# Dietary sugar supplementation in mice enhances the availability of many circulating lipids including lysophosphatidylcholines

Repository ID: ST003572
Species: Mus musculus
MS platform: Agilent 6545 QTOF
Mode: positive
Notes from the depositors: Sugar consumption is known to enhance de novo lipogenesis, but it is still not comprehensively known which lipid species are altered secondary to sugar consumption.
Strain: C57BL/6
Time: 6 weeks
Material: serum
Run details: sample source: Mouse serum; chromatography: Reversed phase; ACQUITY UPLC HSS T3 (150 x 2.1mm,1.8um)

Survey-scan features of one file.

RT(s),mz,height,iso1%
1293,864.4,2.6e2,-
1294,631.6,5.2e2,-
1294,338.3,3.9e2,-
1294,663.5,2.8e2,-
1295,709.6,4.8e2,62
1295,748.5,3.8e2,-
1296,632.6,7.0e2,-
1296,792.6,3.0e2,-
1297,605.5,2.9e2,-
1298,632.6,1.1e3,45
1298,688.6,4.9e2,-
1298,752.7,4.4e2,-
1298,751.8,9.2e2,40
1298,369.4,2.7e2,-
1299,936.6,4.0e2,-
1301,734.6,3.7e2,-
1302,786.7,3.0e2,-
1304,383.3,7.1e2,-
1304,766.6,6.7e2,-
1304,936.6,3.0e2,-
1307,701.6,9.1e2,45
1307,766.7,1.1e3,59
1307,780.7,6.2e2,-
1307,868.7,4.3e2,-
1308,696.6,5.3e2,-
1310,748.5,4.5e2,-
1310,752.6,3.4e2,-
1311,784.6,4.4e2,-
1312,800.7,2.7e2,-
1313,736.6,1.3e3,28
1313,783.6,6.6e2,-
1315,695.6,4.4e2,-
1315,1014.8,3.5e2,-
1316,1019.7,5.3e2,64
1316,288.9,3.3e2,-
1320,216.9,3.7e2,-
1320,686.6,3.1e2,-
1321,220.9,2.8e2,-
1321,748.5,3.6e2,-
1322,440.4,2.8e2,-
